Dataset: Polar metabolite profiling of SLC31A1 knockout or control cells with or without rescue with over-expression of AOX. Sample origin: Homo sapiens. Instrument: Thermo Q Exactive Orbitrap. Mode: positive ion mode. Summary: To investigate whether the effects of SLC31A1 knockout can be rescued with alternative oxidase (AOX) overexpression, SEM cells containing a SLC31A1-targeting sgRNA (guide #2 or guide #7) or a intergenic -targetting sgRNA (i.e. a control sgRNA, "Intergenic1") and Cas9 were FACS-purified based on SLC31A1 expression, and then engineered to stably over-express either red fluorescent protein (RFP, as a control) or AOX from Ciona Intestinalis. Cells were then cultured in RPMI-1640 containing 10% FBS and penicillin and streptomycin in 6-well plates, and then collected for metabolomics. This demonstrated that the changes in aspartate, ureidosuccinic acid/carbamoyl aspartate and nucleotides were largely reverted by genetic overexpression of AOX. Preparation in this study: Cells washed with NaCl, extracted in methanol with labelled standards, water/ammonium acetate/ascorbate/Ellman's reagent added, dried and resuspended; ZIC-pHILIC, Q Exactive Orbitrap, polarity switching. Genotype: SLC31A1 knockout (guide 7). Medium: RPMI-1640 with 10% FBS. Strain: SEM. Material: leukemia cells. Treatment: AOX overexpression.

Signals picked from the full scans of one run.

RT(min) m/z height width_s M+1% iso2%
6.14 137.045 1.3e5 24 - -
6.14 157.071 8.7e4 19 - -
6.14 466.906 6.3e4 24 - -
6.14 268.104 4.3e4 73 - -
6.14 153.042 4.2e4 55 - -
6.14 197.056 3.7e4 64 - -
6.14 336.128 3.0e4 21 - -
6.14 99.055 2.5e4 21 - -
6.14 198.055 2.5e4 34 - -
6.14 198.043 2.2e4 19 - -
6.16 109.063 2.5e5 22 - -
6.16 384.150 2.3e4 19 - -
6.16 158.045 2.1e4 19 - -
6.18 450.932 2.7e5 25 15 -
6.18 576.002 6.8e4 46 - -
6.18 102.051 5.4e4 4 - -
6.18 550.007 4.1e4 40 - -
6.18 222.086 2.7e4 10 - -
6.18 212.055 2.4e4 24 - -
6.21 846.895 3.9e4 22 - -
6.21 217.082 3.8e4 61 - -
6.21 233.085 3.6e4 21 - -
6.21 158.076 3.5e4 21 - -
6.21 346.978 3.0e4 40 - -
6.21 251.000 2.4e4 9 - -
6.21 248.170 2.3e4 12 - -
6.21 170.007 2.2e4 10 - -
6.23 141.066 3.1e5 16 8 -
6.23 159.076 2.8e5 18 - -
6.23 248.093 2.6e4 15 - -
6.23 151.058 2.5e4 25 - -
6.23 222.112 2.2e4 28 - -
6.23 384.294 2.1e4 19 - -
6.26 100.112 2.8e5 72 - -
6.26 319.019 2.2e4 40 - -
6.28 90.547 3.6e4 9 - -
6.28 382.999 3.3e4 27 - -
6.28 73.065 2.8e4 58 - -
6.31 350.001 6.4e4 66 - -
6.31 414.028 2.5e4 22 - -
6.31 168.085 2.2e4 13 - -
6.31 215.139 2.2e4 28 - -
6.33 182.067 1.8e5 18 - -
6.33 83.085 2.5e4 30 - -
6.33 242.066 2.2e4 13 - -
6.36 414.034 4.4e4 22 - -
6.36 184.006 3.7e4 70 - -
6.38 178.123 2.1e5 39 - -
6.38 146.045 5.5e4 34 - -
6.38 198.062 2.5e4 13 - -
6.38 239.128 2.4e4 23 - -
6.41 162.112 5.8e4 19 - -
6.43 413.982 5.2e4 16 - -
6.43 191.164 2.8e4 34 - -
6.43 127.050 2.3e4 13 - -
6.43 403.303 2.2e4 15 - -
6.46 398.975 5.5e4 31 - -
6.46 152.057 4.7e4 17 - -
6.46 118.123 4.4e4 19 - -
6.46 293.098 3.2e4 22 - -
6.46 179.126 2.6e4 24 - -
6.48 102.128 2.9e5 30 - -
6.48 869.937 9.9e4 208 - -
6.51 90.091 1.9e5 17 - -
6.51 188.128 1.4e5 23 - -
6.51 247.129 3.4e4 15 - -
6.51 236.149 2.8e4 20 - -
6.51 382.015 2.3e4 34 - -
6.53 365.992 3.0e4 30 - -
6.53 569.171 2.3e4 18 - -
6.56 173.165 4.0e4 20 - -
6.56 461.971 2.6e4 26 - -
6.56 492.985 2.2e4 24 - -
6.56 516.979 2.2e4 28 - -
6.58 175.110 4.5e4 72 - -
6.58 199.984 2.9e4 43 - -
6.58 128.101 2.5e4 36 - -
6.61 161.165 2.0e5 19 - -
6.61 286.104 1.1e5 21 - -
6.61 335.015 6.2e4 54 - -
6.61 277.200 2.3e4 22 - -
6.61 462.361 2.3e4 9 - -
6.61 191.027 2.1e4 11 - -
6.63 544.033 2.6e4 30 - -
6.63 208.060 2.5e4 34 - -
6.63 150.076 2.5e4 24 - -
6.66 501.002 6.2e4 57 44 -
6.66 874.893 2.8e4 14 - -
6.66 143.118 2.4e4 15 - -
6.68 434.934 2.8e5 27 21 16
6.68 148.097 8.4e4 36 - -
6.68 146.062 5.8e4 11 - -
6.68 602.000 4.6e4 14 - -
6.68 115.123 3.3e4 18 - -
6.68 178.107 2.7e4 11 - -
6.68 302.243 2.5e4 40 - -
6.71 459.974 1.0e5 43 29 -
6.71 513.085 9.2e4 27 - -
6.71 130.086 7.7e4 57 - -
6.71 90.547 6.4e4 30 - -
6.71 830.903 6.2e4 24 - -
6.71 557.991 4.2e4 11 - -
6.71 319.093 4.2e4 6 - -
6.71 224.088 3.6e4 18 - -
6.71 128.051 2.4e4 6 - -
6.73 206.077 1.6e5 24 - -
6.73 181.028 8.1e4 25 - -
6.73 157.134 7.8e4 31 - -
6.73 183.062 6.3e4 33 - -
6.73 413.140 5.5e4 9 - -
6.73 222.055 3.9e4 17 - -
6.73 204.044 3.6e4 16 - -
6.76 276.107 1.4e5 15 - -
6.76 227.066 9.8e4 16 - -
6.76 479.186 9.5e4 12 - -
6.76 294.118 8.1e4 13 - -
6.76 227.103 4.9e4 9 - -
6.76 287.087 4.5e4 9 - -
6.78 276.071 3.2e5 12 - -
6.78 317.086 3.0e5 12 - -
6.78 189.087 2.9e5 13 - -
6.78 129.102 2.9e5 87 - -
6.78 305.086 2.8e5 10 - -
6.78 201.087 2.7e5 15 - -
6.78 401.069 2.7e5 13 18 -
6.78 436.141 2.5e5 13 - -
6.78 245.076 2.4e5 10 - -
6.78 248.093 2.0e5 9 - -
6.78 310.112 1.9e5 9 - -
6.78 275.076 1.7e5 13 - -
6.78 171.076 1.6e5 13 - -
6.78 236.094 1.5e5 6 - -
6.78 266.104 1.5e5 7 - -
6.78 258.061 1.2e5 16 - -
6.78 256.093 1.2e5 12 - -
6.78 433.108 1.1e5 13 - -
6.78 261.144 1.1e5 19 - -
6.78 304.102 1.0e5 16 - -
6.78 205.082 1.0e5 10 - -
6.78 348.993 1.0e5 9 - -
6.78 299.075 9.9e4 13 - -
6.78 205.118 9.9e4 13 - -
6.78 258.108 9.7e4 13 - -
6.78 124.063 9.6e4 12 - -
6.78 164.092 9.3e4 13 - -
6.78 208.064 9.0e4 7 - -
6.78 350.123 8.7e4 10 - -
6.78 242.066 8.7e4 24 - -
6.78 287.076 8.2e4 10 - -
6.78 293.087 7.7e4 9 - -
6.78 361.123 7.5e4 19 - -
6.78 303.070 7.3e4 13 - -
6.78 214.032 7.1e4 16 - -
6.78 195.077 7.0e4 16 - -
6.78 222.079 6.9e4 6 - -
6.78 271.092 6.8e4 13 - -
6.78 340.122 6.1e4 7 - -
6.78 388.986 5.9e4 10 - -
6.78 306.118 5.8e4 12 - -
6.78 653.101 5.8e4 12 - -
6.78 308.097 5.4e4 18 - -
6.78 322.112 4.9e4 6 - -
6.78 457.058 4.8e4 13 - -
6.78 259.045 4.8e4 12 - -
6.78 264.071 4.1e4 9 - -
6.78 163.071 3.9e4 12 - -
6.78 269.065 3.6e4 6 - -
6.78 212.055 3.6e4 7 - -
6.81 191.103 3.1e5 13 - -
6.81 188.092 2.5e5 13 - -
6.81 182.048 2.4e5 10 - -
6.81 277.055 2.3e5 12 - -
6.81 233.066 2.0e5 16 - -
6.81 272.076 1.8e5 18 - -
6.81 176.038 1.5e5 10 - -
6.81 315.070 1.4e5 15 - -
6.81 158.045 1.4e5 12 - -
6.81 559.996 1.3e5 9 - -
6.81 358.123 1.3e5 16 - -
6.81 302.086 1.2e5 19 - -
6.81 327.070 1.1e5 19 - -
6.81 138.055 1.0e5 52 - -
6.81 305.097 9.9e4 10 - -
6.81 213.087 9.6e4 21 - -
6.81 158.027 9.0e4 7 - -
6.81 379.086 8.9e4 13 - -
6.81 149.071 8.3e4 25 - -
6.81 183.076 8.3e4 18 - -
6.81 215.055 7.0e4 24 - -
6.81 126.055 7.0e4 25 - -
6.81 344.096 6.9e4 15 - -
6.81 441.062 6.9e4 15 - -
6.81 288.107 6.5e4 12 - -
6.81 120.062 6.5e4 13 - -
6.81 385.086 6.3e4 13 - -
6.81 96.044 6.2e4 147 - -
6.81 380.117 6.2e4 13 - -
6.81 378.101 6.1e4 12 - -
6.81 316.101 6.0e4 19 - -
6.81 561.992 6.0e4 12 - -
6.81 396.111 5.5e4 12 - -
6.81 299.037 5.5e4 10 - -
6.81 332.097 5.4e4 31 - -
6.81 398.128 5.4e4 19 - -
6.81 307.066 5.4e4 6 - -
6.81 246.097 5.3e4 16 - -
6.81 256.082 4.9e4 10 - -
6.81 429.064 4.9e4 10 - -
6.81 140.071 4.6e4 12 - -
6.81 218.066 4.4e4 22 - -
6.81 331.113 4.1e4 12 - -
6.81 630.044 3.9e4 12 - -
6.81 170.045 3.9e4 12 - -
6.81 114.055 3.8e4 40 - -
6.81 379.065 3.3e4 9 - -
6.83 387.102 2.8e5 16 19 -
6.83 306.081 2.2e5 12 - -
6.83 217.082 1.9e5 12 - -
6.83 282.083 1.8e5 13 - -
6.83 836.906 1.6e5 16 32 -
6.83 187.108 1.3e5 15 - -
6.83 217.118 1.2e5 15 - -
6.83 103.039 1.0e5 33 - -
6.83 361.075 9.2e4 16 - -
6.83 538.005 7.6e4 10 - -
6.83 343.063 7.3e4 12 - -
6.83 146.027 6.4e4 12 - -
6.83 347.058 6.2e4 10 - -
6.83 199.071 6.1e4 7 - -
6.83 188.055 6.0e4 24 - -
6.83 288.070 5.6e4 10 - -
6.83 338.088 5.2e4 15 - -
6.83 127.050 5.2e4 15 - -
6.83 315.118 5.2e4 22 - -
6.83 784.953 4.4e4 7 - -
6.83 140.034 4.2e4 15 - -
6.83 255.050 4.0e4 9 - -
6.86 319.081 1.1e5 7 - -
6.86 408.112 1.0e5 13 - -
6.86 156.066 8.9e4 22 - -
6.86 326.107 8.8e4 16 - -
6.86 329.086 8.4e4 22 - -
6.86 331.063 7.9e4 16 - -
6.86 311.037 6.8e4 13 - -
6.86 120.061 6.7e4 16 - -
6.86 202.119 6.0e4 64 - -
6.86 128.034 6.0e4 15 - -
6.86 328.063 5.8e4 9 - -
6.86 120.070 5.8e4 19 - -
6.86 359.107 5.6e4 16 - -
6.86 412.144 5.6e4 28 - -
6.86 428.138 5.3e4 13 - -
6.86 538.141 5.2e4 9 - -
6.86 259.092 4.8e4 24 - -
6.86 360.091 4.2e4 10 - -
6.86 318.117 4.0e4 21 - -
6.86 394.133 3.3e4 9 - -
6.86 236.113 2.9e4 27 - -
6.88 345.080 1.9e5 85 - -
6.88 403.085 1.8e5 16 - -
6.88 123.097 1.8e5 9 - -
6.88 431.077 7.6e4 16 - -
6.88 487.107 6.5e4 15 - -
6.88 721.501 6.5e4 84 - -
6.88 325.063 6.4e4 10 - -
6.88 424.144 6.4e4 12 - -
6.88 161.092 5.7e4 54 - -
6.88 155.010 5.6e4 6 - -
6.88 341.048 5.5e4 9 - -
6.88 160.097 5.2e4 18 - -
6.88 374.107 5.1e4 13 - -
6.88 129.066 5.1e4 13 - -
6.88 482.149 4.8e4 7 - -
6.88 422.109 4.7e4 7 - -
6.88 440.942 4.7e4 28 - -
6.88 201.051 3.3e4 12 - -
6.91 390.119 3.2e5 18 15 -
6.91 373.075 1.2e5 16 - -
6.91 424.107 1.2e5 13 - -
6.91 357.044 8.2e4 18 - -
6.91 417.065 7.7e4 18 - -
6.91 329.047 7.3e4 25 - -
6.91 510.145 7.3e4 13 - -
6.91 318.080 7.3e4 18 - -
6.91 462.091 6.9e4 21 - -
6.91 355.064 5.5e4 15 - -
6.91 422.128 4.7e4 9 - -
6.91 392.089 4.6e4 13 - -
6.91 367.061 4.0e4 21 - -
6.91 191.111 3.6e4 12 - -
6.93 160.133 2.5e5 15 - -
6.93 244.079 1.9e5 16 - -
6.93 386.168 1.7e5 9 - -
6.93 154.050 1.5e5 18 - -
6.93 380.154 1.4e5 7 - -
6.93 389.123 8.9e4 13 - -
6.93 136.039 5.7e4 15 - -
6.93 159.113 5.3e4 22 - -
6.93 582.145 4.8e4 12 - -
6.93 284.098 4.5e4 10 - -
6.96 463.088 2.2e5 24 - -
6.96 480.114 7.9e4 31 - -
6.96 162.009 5.5e4 61 - -
6.96 324.091 4.8e4 9 - -
6.96 434.127 4.8e4 16 - -
6.96 230.113 4.3e4 16 - -
6.96 424.088 4.1e4 9 - -
6.96 393.101 4.0e4 7 - -
6.98 116.038 2.4e5 15 - -
6.98 442.098 9.0e4 24 - -
6.98 166.050 8.9e4 22 - -
6.98 207.124 6.9e4 54 - -
6.98 404.117 6.7e4 10 - -
6.98 501.390 3.8e4 13 - -
6.98 179.081 3.7e4 13 - -
7.01 116.105 2.7e5 9 - -
7.01 485.070 1.2e5 24 - -
7.01 172.116 8.8e4 110 - -
7.01 122.088 8.3e4 15 - -
7.01 349.038 6.5e4 15 - -
7.01 354.201 5.5e4 10 - -
7.01 478.155 5.4e4 15 - -
7.01 481.114 5.2e4 9 - -
7.01 163.039 5.0e4 12 - -
7.03 490.155 1.1e5 13 - -
7.03 499.067 1.0e5 24 - -
7.03 149.044 9.2e4 24 - -
7.03 263.057 8.4e4 9 - -
7.03 482.112 8.0e4 9 - -
7.03 163.111 7.1e4 13 - -
7.03 262.965 6.7e4 22 - -
7.03 358.367 5.1e4 53 - -
7.03 344.057 5.1e4 13 - -
7.03 150.055 3.8e4 25 - -
7.06 648.191 1.8e5 13 34 -
7.06 461.358 1.4e5 51 - -
7.06 230.140 1.2e5 66 - -
7.06 121.087 1.0e5 13 - -
7.06 219.019 9.9e4 15 - -
7.06 703.006 8.9e4 27 - -
7.06 578.151 6.6e4 10 - -
7.06 340.122 5.9e4 13 - -
7.06 348.099 5.7e4 15 - -
7.06 244.094 5.4e4 13 - -
7.06 309.137 5.3e4 25 - -
7.06 228.232 4.9e4 53 - -
7.06 274.274 4.8e4 16 - -
7.06 228.086 4.1e4 13 - -
7.06 380.166 3.9e4 13 - -
7.08 209.044 2.5e5 27 - -
7.08 141.018 2.0e5 24 - -
7.08 554.113 1.2e5 15 - -
7.08 577.093 9.2e4 16 - -
7.08 144.138 8.4e4 122 - -
7.08 492.151 6.9e4 21 - -
7.08 271.062 6.4e4 37 - -
7.08 383.148 5.8e4 13 - -
7.08 285.094 5.3e4 12 - -
7.08 288.076 4.8e4 15 - -
7.08 256.175 4.6e4 50 - -
7.08 136.112 4.6e4 53 - -
7.08 176.139 4.2e4 25 - -
7.08 368.051 3.9e4 16 - -
7.08 359.253 3.7e4 10 - -
7.08 133.105 3.4e4 6 - -
7.11 116.076 3.1e5 12 - -
7.11 157.097 2.9e5 18 - -
7.11 289.072 2.2e5 28 - -
7.11 183.029 2.0e5 27 - -
7.11 166.097 9.3e4 71 - -
7.11 366.052 8.7e4 33 - -
7.11 85.028 7.5e4 45 - -
7.11 181.050 7.2e4 24 - -
7.11 235.101 7.0e4 70 - -
7.11 388.034 5.6e4 24 - -
7.11 452.321 5.3e4 99 - -
7.11 191.034 4.5e4 9 - -
7.11 124.023 4.4e4 34 - -
7.11 127.039 4.0e4 9 - -
7.11 532.135 3.8e4 12 - -
7.13 462.160 1.5e5 22 - -
7.13 533.131 1.1e5 21 - -
7.13 84.064 7.5e4 110 - -
7.13 547.128 7.1e4 21 - -
7.13 222.116 6.6e4 49 - -
7.13 228.058 6.4e4 27 - -
7.13 79.029 5.7e4 42 - -
7.13 331.001 5.3e4 48 - -
7.13 221.017 5.0e4 12 - -
7.13 146.118 4.9e4 13 - -
7.13 393.290 4.6e4 54 - -
7.13 147.055 4.1e4 19 - -
7.13 200.165 3.8e4 18 - -
7.16 308.133 2.9e5 48 - -
7.16 158.092 8.9e4 13 - -
7.16 179.034 7.8e4 25 - -
7.16 571.085 5.9e4 16 - -
7.16 195.088 4.3e4 36 - -
7.16 198.048 4.2e4 16 - -
7.16 179.064 3.5e4 9 - -
